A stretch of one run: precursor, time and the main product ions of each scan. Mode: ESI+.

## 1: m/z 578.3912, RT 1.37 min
- > 50 %: 520.3405
- 15–50 %: 184.0730; 578.3904
- ≤ 15 %: 104.1083; 451.1628; 502.3293; 561.2750

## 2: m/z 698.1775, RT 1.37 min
- > 50 %: 638.1578
- 15–50 %: 594.1665; 698.1768
- ≤ 15 %: 498.1530; 521.1387; 579.1460; 656.1657

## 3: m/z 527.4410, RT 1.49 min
- > 50 %: 527.4410
- 15–50 %: 59.0636
- ≤ 15 %: 113.0962; 263.1277; 386.2646; 407.2212; 467.1364; 467.2833; 468.2520; 468.2761; 469.3374; 483.1621; 484.2644; 486.3019; 491.3099; 492.3791; 509.3013; 510.3777; 510.4030

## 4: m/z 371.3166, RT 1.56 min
- > 50 %: 157.1019; 158.1056; 219.1768; 220.1801; 228.1299; 354.2645
- 15–50 %: 59.0627; 129.0607; 142.0759; 143.0802; 203.1441; 204.1442; 270.1384; 279.2319; 289.2504; 307.2604; 336.2444; 353.3029; 354.3116; 371.3127
- ≤ 15 %: 121.0673; 237.1842

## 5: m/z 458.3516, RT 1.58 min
- > 50 %: 400.3400; 441.3206
- 15–50 %: 163.1500; 199.1690; 217.1805; 263.2359; 315.1795; 441.3542
- ≤ 15 %: 119.0866; 121.0645; 133.0814; 181.1566; 235.2052; 245.2310; 281.2495; 291.2295; 377.3480; 395.3430; 405.3373; 423.3448; 441.2198; 441.2481

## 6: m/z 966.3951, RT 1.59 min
- > 50 %: 518.3217; 966.4005
- 15–50 %: 519.3237; 520.3281; 638.1579
- ≤ 15 %: 459.2509; 460.2490; 496.3376; 497.3408; 521.1396; 544.3410; 594.1659; 656.1652

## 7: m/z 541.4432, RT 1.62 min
- > 50 %: 496.3390; 523.4369
- 15–50 %: 281.2453; 317.2715; 438.2020; 470.4095; 487.4088; 488.4224; 505.4286; 506.4271; 541.4387
- ≤ 15 %: 184.0677; 189.1608; 207.1732; 225.1840; 263.2402; 299.2623; 469.4048; 497.3428; 500.2673; 505.4053; 524.4542

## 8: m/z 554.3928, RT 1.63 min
- > 50 %: 496.3389
- 15–50 %: 554.3936
- ≤ 15 %: 184.0732; 478.3280

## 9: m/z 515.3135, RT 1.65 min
- > 50 %: 515.3115
- ≤ 15 %: 86.0973; 104.1086; 162.9451; 240.0954; 281.2480; 299.2528; 313.2689; 419.1877; 419.2608; 431.1896; 444.3907; 462.3960; 475.2026; 478.2608; 478.3300; 480.4101; 485.7752; 498.3212; 498.4012; 498.4297; 513.6513

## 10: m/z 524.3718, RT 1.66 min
- > 50 %: 184.0730
- 15–50 %: 185.0762; 186.0775; 483.1672
- ≤ 15 %: 86.0982; 124.9985; 260.1069; 451.1602; 489.3962; 506.3463; 506.4232

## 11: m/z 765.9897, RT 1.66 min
- > 50 %: 518.3199
- 15–50 %: 459.2493; 765.9815
- ≤ 15 %: 519.3279

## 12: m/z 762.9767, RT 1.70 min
- > 50 %: 762.9747
- 15–50 %: 616.1798
- ≤ 15 %: 89.0642; 104.1073; 177.1125; 184.0712; 478.3255; 485.2471; 485.7775; 496.3406; 510.3540; 515.3095; 515.8088; 518.3230; 519.3309; 522.3620; 544.3122; 614.2755; 703.2593

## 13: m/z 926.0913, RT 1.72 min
- > 50 %: 518.3220; 926.0837
- 15–50 %: 459.2452; 622.1799; 866.5465
- ≤ 15 %: 104.1052; 427.3617; 485.2689; 496.3284; 496.3643; 519.3336; 534.2924; 544.3345; 545.3204; 621.3091; 622.2128; 773.4407; 773.9346; 773.9665; 773.9969; 820.5594; 865.5465

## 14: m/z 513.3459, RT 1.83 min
- > 50 %: 457.1508; 513.3468
- ≤ 15 %: 171.1018; 186.0784; 239.1618; 245.1519; 250.9845; 257.1757; 263.1609; 271.1669; 273.1821; 328.2031; 393.1836; 427.2670; 432.3890; 442.3777; 460.3840; 478.3988; 496.4091

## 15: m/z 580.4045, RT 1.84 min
- > 50 %: 522.3557
- 15–50 %: 580.4085
- ≤ 15 %: 184.0735; 504.3438

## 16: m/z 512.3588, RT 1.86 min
- > 50 %: 512.3592
- 15–50 %: 184.0733; 185.0749; 327.2004; 431.3872; 459.3849; 477.3933; 495.4026
- ≤ 15 %: 89.0609; 125.0009; 133.0840; 177.1173; 186.0772; 223.1685; 291.2721; 317.2423; 335.2601; 413.3794; 417.3761; 441.3680; 494.3289; 494.3464

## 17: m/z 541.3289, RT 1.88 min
- > 50 %: 505.4227; 506.4305; 523.4357; 541.3333
- 15–50 %: 219.1734; 281.2471; 317.2640; 470.4023; 488.4166; 523.3717; 524.4404
- ≤ 15 %: 225.1841; 245.2260; 263.2383; 299.2564; 409.3995; 459.4198; 460.4177; 469.4062; 487.4124; 504.3373; 524.3259

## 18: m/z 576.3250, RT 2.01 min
- > 50 %: 576.3253
- 15–50 %: 119.0858; 531.2739
- ≤ 15 %: 88.1135; 133.0649; 235.1481; 263.1278; 307.1153; 397.1991; 411.1782; 433.1488; 520.3401; 574.4830

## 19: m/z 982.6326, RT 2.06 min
- > 50 %: 452.3723; 532.3352
- ≤ 15 %: 473.2656; 533.3380; 534.3439; 982.6406

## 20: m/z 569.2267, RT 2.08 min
- > 50 %: 569.2285
- 15–50 %: 511.3560
- ≤ 15 %: 184.0727; 455.1249; 493.3435; 509.1862; 509.2808; 510.3547; 511.1987; 533.4510; 534.2160; 534.4652; 551.4044; 551.4727

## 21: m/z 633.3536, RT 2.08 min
- > 50 %: 616.1775
- 15–50 %: 102.1290; 573.4171
- ≤ 15 %: 101.1089; 103.0876; 103.1326; 119.0863; 377.1998; 498.1409; 531.2725; 534.2744; 551.4344; 556.1652; 557.1622; 571.1679; 571.1957; 573.1302

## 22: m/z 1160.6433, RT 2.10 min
- > 50 %: 630.3785
- ≤ 15 %: 531.2734; 532.3339; 854.5533; 1100.7820; 1160.6434

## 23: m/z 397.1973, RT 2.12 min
- > 50 %: 296.1977; 397.1996
- 15–50 %: 119.0863; 295.1935; 356.2191
- ≤ 15 %: 133.0663; 135.0811; 158.9693; 263.1238; 314.2060; 315.1624; 315.1715; 337.2211; 356.1862; 380.3031

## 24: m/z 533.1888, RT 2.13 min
- > 50 %: 382.1832; 474.2675
- 15–50 %: 231.1747; 473.2679; 533.1921
- ≤ 15 %: 104.1083; 105.1110; 119.0863; 120.0899; 146.9818; 161.0975; 175.1116; 328.2922; 430.2470

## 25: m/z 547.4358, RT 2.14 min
- > 50 %: 547.4316
- 15–50 %: 59.0633
- ≤ 15 %: 146.9845; 379.3018; 397.3068; 415.3236; 433.3292; 443.3177; 487.3063; 488.2621; 488.2821; 511.4076; 529.4222; 530.3693; 545.5059

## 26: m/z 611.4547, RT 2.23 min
- > 50 %: 295.1935; 551.4338
- 15–50 %: 524.3698; 576.4655; 594.4761
- ≤ 15 %: 184.0730; 279.2348; 280.2379; 313.2052; 355.2135; 404.3602; 540.4541; 558.4641; 593.4743

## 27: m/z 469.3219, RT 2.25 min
- > 50 %: 469.3286
- 15–50 %: 416.3599; 434.3736
- ≤ 15 %: 88.1096; 133.0866; 181.1629; 199.1604; 199.1770; 217.1836; 283.1832; 284.1783; 343.2245; 388.3647; 390.3351; 392.3584; 398.3551; 405.3778; 406.3781; 409.2204; 415.3637; 433.3548; 452.3832

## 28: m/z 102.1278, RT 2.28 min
- > 50 %: 60.0482; 102.1295
- 15–50 %: 60.0843
- ≤ 15 %: 58.0684; 72.0820; 74.0988; 84.0851

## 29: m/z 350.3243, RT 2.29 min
- > 50 %: 151.0967; 333.2987; 350.3218
- 15–50 %: 89.0619
- ≤ 15 %: 57.0754; 95.0669; 107.0715; 133.0875; 266.2481; 294.2370; 332.9902; 333.1963

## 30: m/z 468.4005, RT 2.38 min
- > 50 %: 405.3742; 415.3545; 433.3673
- 15–50 %: 283.1748; 397.3415; 451.3759
- ≤ 15 %: 81.0712; 89.0600; 95.0864; 123.1184; 133.0846; 177.1118; 245.2269; 263.2381; 293.2444; 307.2291; 367.2909; 369.3504; 387.3602; 389.3474; 391.3531; 391.3704

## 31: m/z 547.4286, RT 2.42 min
- > 50 %: 488.2831
- 15–50 %: 487.2805
- ≤ 15 %: 104.1083; 105.1108; 146.9817; 341.3052; 342.3089

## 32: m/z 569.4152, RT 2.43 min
- > 50 %: 569.4122
- ≤ 15 %: 184.0763; 319.2223; 466.2471; 482.3161; 498.4447; 509.2861; 511.3605; 515.4486; 516.4704; 524.3403; 524.3695; 525.3690; 525.3798; 533.4619; 534.4622; 551.3698; 551.4095; 551.4552; 551.4713; 552.4706; 567.6045

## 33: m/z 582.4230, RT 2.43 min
- > 50 %: 524.3710
- ≤ 15 %: 104.1084; 184.0737; 506.3589; 582.4215

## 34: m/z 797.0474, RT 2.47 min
- > 50 %: 524.3711; 546.3522
- 15–50 %: 487.2790; 797.0364
- ≤ 15 %: 104.1079; 184.0719; 506.3577; 525.3754; 547.3574; 737.2837

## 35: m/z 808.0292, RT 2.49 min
- > 50 %: 546.3534
- 15–50 %: 487.2789; 808.0353
- ≤ 15 %: 547.3555

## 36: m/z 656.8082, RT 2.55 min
- > 50 %: 637.3051; 639.3104
- 15–50 %: 581.2382; 583.2495; 640.3136; 656.8085
- ≤ 15 %: 337.0198; 525.1802; 526.1813; 527.1854; 582.2450; 584.2490; 616.1758; 638.3100; 648.2963; 654.3343

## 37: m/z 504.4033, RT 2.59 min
- > 50 %: 504.4053
- 15–50 %: 461.2665
- ≤ 15 %: 60.0826; 85.0317; 120.9743; 121.0995; 145.9986; 147.1161; 219.1143; 224.1953; 241.2175; 272.2078; 341.3076; 363.2894; 381.2959; 443.2561; 445.2673; 469.3584; 487.2437

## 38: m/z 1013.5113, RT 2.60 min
- > 50 %: 637.3074; 736.4104; 1013.5134
- 15–50 %: 654.3353; 659.2878; 974.9272
- ≤ 15 %: 100.1122; 376.3188; 377.2312; 377.3182; 525.1935; 581.2279; 581.2505; 635.2719; 638.3124; 736.4576; 737.3995; 737.4238; 893.2656; 974.4329; 975.4331

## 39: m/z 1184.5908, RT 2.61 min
- > 50 %: 531.2750
- 15–50 %: 1184.6013
- ≤ 15 %: 119.0864; 397.2025; 411.1811; 548.3015; 637.3064; 654.3344

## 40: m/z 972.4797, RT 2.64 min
- > 50 %: 637.3034
- 15–50 %: 654.3296; 972.4782
- ≤ 15 %: 581.2414; 638.3079; 655.3372

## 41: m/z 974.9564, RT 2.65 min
- > 50 %: 637.3029; 659.2849; 974.9500
- 15–50 %: 581.2432; 638.3092; 654.3281
- ≤ 15 %: 524.3662; 531.2792; 547.3484; 582.2454; 639.2972; 639.3185; 640.3045; 655.3390; 660.2851; 966.4411

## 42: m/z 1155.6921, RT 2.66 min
- > 50 %: 519.4018; 1155.6978
- ≤ 15 %: 239.1611; 517.3816; 518.3964

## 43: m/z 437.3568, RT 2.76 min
- > 50 %: 437.3594
- 15–50 %: 420.2615
- ≤ 15 %: 59.0633; 88.1121; 149.0246; 181.0259; 182.0204; 210.1842; 256.9588; 283.1847; 303.1225; 308.1171; 364.1648; 364.1843; 392.2925; 402.3200; 402.3384; 419.3438; 420.3030; 420.3241

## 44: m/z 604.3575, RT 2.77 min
- > 50 %: 604.3604
- 15–50 %: 74.0982; 531.2740; 546.3448
- ≤ 15 %: 59.0614; 119.0820; 133.0604; 163.1048; 184.0781; 263.1182; 263.1331; 323.2711; 324.2921; 487.2875; 519.4052; 542.1874; 544.3463; 563.2372; 568.3234; 568.4126; 586.3597; 587.4454

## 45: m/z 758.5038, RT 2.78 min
- > 50 %: 741.4776; 758.5016
- ≤ 15 %: 184.0728; 257.1735; 427.2691; 513.3510

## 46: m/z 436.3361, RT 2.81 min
- > 50 %: 419.2613
- 15–50 %: 149.0237; 307.1096; 335.2248; 391.2832; 401.2945; 401.3497
- ≤ 15 %: 84.0814; 88.1095; 137.0606; 167.0354; 167.0431; 181.0305; 251.0437; 267.2352; 279.1638; 293.1739; 363.1602; 363.1723; 395.2316; 419.3210; 419.3626

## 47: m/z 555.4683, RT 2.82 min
- > 50 %: 356.0699; 372.1024; 555.4686
- 15–50 %: 223.0625; 266.9907; 281.0494; 355.0715; 371.1013; 538.1494
- ≤ 15 %: 59.0633; 208.0281; 224.0607; 224.0756; 268.0021; 282.0507; 421.1920; 451.1983; 495.3528; 520.4320; 538.1813; 538.4129; 538.4453

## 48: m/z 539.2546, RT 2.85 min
- > 50 %: 539.2535
- 15–50 %: 159.0802; 522.4210
- ≤ 15 %: 104.1080; 107.0491; 131.0490; 131.0840; 133.0670; 141.0674; 175.0144; 184.0735; 185.0747; 224.1675; 231.0797; 253.1185; 376.3715; 392.3451; 483.1897; 486.3992; 486.4262; 504.4187; 521.3844

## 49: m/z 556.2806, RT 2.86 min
- > 50 %: 539.2560
- 15–50 %: 159.0803
- ≤ 15 %: 107.0506; 131.0860; 175.0146; 231.0787; 253.1230; 357.0700; 371.0992; 371.2312; 373.1004; 483.1924; 556.2769

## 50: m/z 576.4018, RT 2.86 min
- > 50 %: 531.2734; 576.4015
- 15–50 %: 119.0863
- ≤ 15 %: 104.1052; 133.0654; 135.0772; 184.0719; 263.1295; 307.1158; 397.1989; 411.1755; 434.1530; 558.3967; 558.4631; 559.2524; 559.2655; 559.3098; 559.3348

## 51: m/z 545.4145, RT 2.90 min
- > 50 %: 545.4145
- 15–50 %: 435.1688
- ≤ 15 %: 165.0326; 183.0426; 229.0011; 247.1662; 273.1828; 295.2246; 321.2464; 361.0909; 379.1025; 485.1124; 485.3467; 510.4559; 527.3304; 527.4034

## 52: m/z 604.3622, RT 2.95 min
- > 50 %: 604.3598
- 15–50 %: 74.0984; 531.2706; 587.3230
- ≤ 15 %: 59.0640; 88.1135; 104.1102; 119.0865; 184.0744; 214.1609; 263.1252; 324.2800; 435.1594; 435.1797; 487.2849; 531.2365; 542.2383; 545.2637; 546.3456; 548.3860; 568.3831; 587.2769

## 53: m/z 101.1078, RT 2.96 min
- > 50 %: 59.0623; 101.1094
- ≤ 15 %: 55.0567; 56.0589; 56.0653; 60.0485; 60.0561; 83.0517; 84.0903; 84.0952

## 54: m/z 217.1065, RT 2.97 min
- > 50 %: 217.1038
- ≤ 15 %: 55.0562; 59.0626; 72.0523; 74.9301; 98.9760; 118.0831; 119.0876; 133.9651; 155.0713; 156.9780; 158.0145; 173.0720; 175.9855; 200.0936; 200.1460

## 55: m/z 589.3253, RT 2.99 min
- > 50 %: 589.3236
- 15–50 %: 59.0629
- ≤ 15 %: 571.4589; 587.4183

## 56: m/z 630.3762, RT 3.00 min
- > 50 %: 630.3753
- 15–50 %: 100.1138; 531.2735
- ≤ 15 %: 83.0869; 119.0862; 133.0652; 263.1274; 307.1136; 397.2007; 411.1806; 567.4088; 628.3571

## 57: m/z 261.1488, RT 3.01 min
- > 50 %: 98.9748; 158.9950
- 15–50 %: 99.9803; 139.9983; 141.0049; 159.9974; 160.0345; 220.0571; 220.1038
- ≤ 15 %: 159.0326; 160.0056; 220.0085; 226.1566; 244.1247

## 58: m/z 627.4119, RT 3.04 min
- > 50 %: 219.1727
- 15–50 %: 505.1649; 567.3928
- ≤ 15 %: 237.1308; 343.2290; 413.2585; 521.1992; 549.3880; 574.4781; 609.2426; 610.3788

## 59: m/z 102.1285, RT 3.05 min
- > 50 %: 60.0480; 102.1296
- 15–50 %: 60.0844
- ≤ 15 %: 58.0694; 72.0844; 74.0991

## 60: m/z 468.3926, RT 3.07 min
- > 50 %: 468.3951
- 15–50 %: 283.1726; 307.2475; 367.2763; 405.3717; 415.3589; 433.3630
- ≤ 15 %: 85.0299; 89.0621; 133.0841; 177.1123; 323.2213; 325.2608; 326.2271; 348.2743; 349.2642; 367.3105; 408.2939; 408.3345; 427.3289; 445.3297; 451.3688

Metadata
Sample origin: Homo sapiens
Sample: material: postmortem serum; method: positive mode; clinical group: Sudden Infant Death Syndrome
Project: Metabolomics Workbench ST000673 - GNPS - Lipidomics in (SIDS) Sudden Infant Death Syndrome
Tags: Metabolomics Workbench, ST000673, MS analysis
Repository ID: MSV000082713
